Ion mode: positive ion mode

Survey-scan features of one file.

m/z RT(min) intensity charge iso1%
544.901 4.17 1.9e4 - -
541.048 4.17 1.8e4 - -
548.920 4.17 1.7e4 - -
771.473 4.17 4.7e4 1 55
642.232 4.17 4.6e4 1 51
958.594 4.17 4.6e4 - -
556.205 4.17 4.3e4 - -
642.074 4.17 4.1e4 - -
645.406 4.17 3.9e4 - -
762.270 4.17 3.7e4 - -
562.636 4.17 3.6e4 - -
771.076 4.17 3.6e4 - -
948.574 4.17 3.5e4 2 65
959.581 4.17 3.5e4 - -
555.920 4.17 3.4e4 - -
649.580 4.17 3.4e4 - -
771.674 4.17 3.3e4 - -
780.476 4.17 3.3e4 - -
556.632 4.17 3.1e4 - -
556.347 4.17 3.0e4 - -
762.078 4.17 3.0e4 - -
641.224 4.17 2.9e4 2 67
555.498 4.17 2.7e4 - -
553.773 4.17 2.6e4 - -
562.779 4.17 2.5e4 - -
643.726 4.17 2.5e4 - -
770.882 4.17 2.5e4 - -
553.629 4.17 2.4e4 - -
778.884 4.17 2.2e4 - -
555.785 4.17 2.2e4 - -
555.642 4.17 2.1e4 - -
557.620 4.17 2.1e4 - -
555.354 4.17 2.1e4 - -
641.896 4.17 2.0e4 2 95
649.227 4.17 2.0e4 - -
552.925 4.17 2.0e4 - -
960.084 4.17 1.9e4 - -
959.095 4.17 1.8e4 - -
556.062 4.18 4.9e4 - -
562.494 4.18 4.9e4 - -
780.080 4.18 4.8e4 1 43
969.598 4.18 4.3e4 - -
653.901 4.18 4.3e4 3 74
780.277 4.18 4.1e4 1 50
779.488 4.18 3.9e4 - -
561.788 4.18 3.8e4 - -
556.917 4.18 3.7e4 - -
556.769 4.18 3.5e4 - -
561.644 4.18 3.4e4 - -
649.405 4.18 3.3e4 3 107
562.208 4.18 3.2e4 - -
561.931 4.18 3.2e4 - -
563.205 4.18 3.1e4 - -
656.909 4.18 3.1e4 - -
650.232 4.18 3.0e4 - -
563.062 4.18 3.0e4 - -
970.589 4.18 2.9e4 2 66
770.080 4.18 2.8e4 - -
562.918 4.18 2.6e4 - -
559.773 4.18 2.4e4 - -
642.894 4.18 2.4e4 3 100
559.352 4.18 2.2e4 - -
557.058 4.18 2.2e4 - -
779.685 4.18 2.2e4 - -
563.625 4.18 2.1e4 - -
563.772 4.18 2.0e4 - -
654.726 4.18 2.0e4 - -
553.069 4.18 2.0e4 - -
547.483 4.18 1.9e4 - -
647.221 4.18 1.9e4 - -
789.483 4.18 1.8e4 - -
563.914 4.18 1.8e4 - -
553.915 4.18 1.7e4 - -
648.395 4.18 1.6e4 3 148
788.093 4.18 4.8e4 - -
969.349 4.18 4.6e4 2 65
787.892 4.18 4.5e4 - -
567.934 4.18 4.4e4 - -
568.932 4.18 4.4e4 - -
660.086 4.18 4.2e4 - -
980.605 4.18 4.1e4 1 60
568.082 4.18 4.1e4 - -
659.418 4.18 3.8e4 - -
788.293 4.18 3.8e4 - -
788.884 4.18 3.8e4 1 45
568.500 4.18 3.7e4 - -
789.083 4.18 3.6e4 1 52
980.356 4.18 3.6e4 2 82
667.419 4.18 3.3e4 - -
656.742 4.18 3.2e4 - -
571.933 4.18 3.2e4 - -
664.246 4.18 3.1e4 2 58
572.636 4.18 2.9e4 - -
569.208 4.18 2.8e4 - -
575.501 4.18 2.7e4 - -
779.878 4.18 2.7e4 - -
568.228 4.18 2.7e4 - -
789.285 4.18 2.7e4 - -
788.687 4.18 2.5e4 - -
787.691 4.18 2.4e4 - -
571.786 4.18 2.4e4 - -
657.570 4.18 2.3e4 - -
574.083 4.18 2.3e4 - -
565.642 4.18 2.3e4 - -
569.068 4.18 2.2e4 - -
563.346 4.18 2.2e4 - -
656.584 4.18 2.2e4 2 112
569.781 4.18 2.1e4 - -
566.348 4.18 2.1e4 - -
578.936 4.18 2.0e4 - -
567.790 4.18 2.0e4 - -
969.094 4.18 2.0e4 1 96
565.783 4.18 2.0e4 - -
664.415 4.18 1.9e4 3 91
560.062 4.18 1.9e4 - -
981.105 4.18 1.9e4 2 131
662.230 4.18 1.9e4 - -
569.919 4.18 1.8e4 - -
566.064 4.18 1.7e4 - -
788.495 4.18 1.7e4 - -
576.208 4.18 1.4e4 - -
580.656 4.19 4.5e4 - -
575.786 4.19 4.4e4 - -
581.506 4.19 4.3e4 - -
575.639 4.19 4.2e4 - -
796.899 4.19 4.2e4 - -
574.793 4.19 4.2e4 - -
581.084 4.19 4.0e4 - -
668.741 4.19 3.9e4 - -
574.225 4.19 3.9e4 - -
796.697 4.19 3.8e4 - -
575.217 4.19 3.8e4 - -
805.701 4.19 3.8e4 - -
574.362 4.19 3.7e4 - -
666.754 4.19 3.5e4 - -
674.918 4.19 3.5e4 3 170
580.514 4.19 3.5e4 - -
991.359 4.19 3.4e4 2 81
797.097 4.19 3.3e4 - -
797.890 4.19 3.2e4 - -
581.787 4.19 3.2e4 1 49
797.691 4.19 3.2e4 1 49
582.068 4.19 3.2e4 - -
806.694 4.19 3.2e4 - -
578.785 4.19 2.9e4 - -
797.488 4.19 2.9e4 - -
575.924 4.19 2.9e4 - -
574.510 4.19 2.8e4 - -
569.496 4.19 2.8e4 - -
569.636 4.19 2.7e4 - -
671.754 4.19 2.5e4 2 90
572.784 4.19 2.5e4 - -
992.602 4.19 2.4e4 - -
798.089 4.19 2.3e4 - -
806.294 4.19 2.2e4 - -
796.497 4.19 2.1e4 - -
578.086 4.19 2.0e4 - -
797.299 4.19 1.9e4 - -
980.103 4.19 1.9e4 - -
582.356 4.19 1.8e4 - -
582.212 4.19 1.8e4 - -
576.483 4.19 1.7e4 - -
664.588 4.19 1.7e4 - -
805.300 4.19 1.7e4 - -
657.402 4.19 1.6e4 3 177
664.906 4.19 1.6e4 3 113
576.355 4.19 1.5e4 - -
578.483 4.19 1.3e4 - -
681.764 4.19 4.9e4 - -
681.597 4.19 4.8e4 3 72
581.365 4.19 4.7e4 - -
587.796 4.19 4.6e4 - -
586.803 4.19 4.0e4 - -
805.502 4.19 3.7e4 - -
991.614 4.19 3.5e4 - -
587.090 4.19 3.5e4 - -
581.930 4.19 3.5e4 - -
580.796 4.19 3.1e4 - -
674.761 4.19 3.1e4 - -
805.904 4.19 3.0e4 - -
582.077 4.19 3.0e4 - -
675.745 4.19 3.0e4 3 84
674.096 4.19 3.0e4 - -
814.306 4.19 3.0e4 - -
682.099 4.19 3.0e4 - -
675.914 4.19 2.9e4 3 85
580.942 4.19 2.9e4 - -
806.493 4.19 2.8e4 - -
581.650 4.19 2.7e4 - -
815.498 4.19 2.6e4 1 58
572.495 4.19 2.6e4 - -
588.077 4.19 2.3e4 - -
806.894 4.19 2.2e4 - -
678.923 4.19 2.2e4 - -
584.510 4.19 2.1e4 - -
678.756 4.19 2.0e4 - -
797.498 4.19 2.0e4 - -
670.740 4.19 1.8e4 - -
815.102 4.19 1.8e4 - -
582.638 4.19 1.8e4 - -
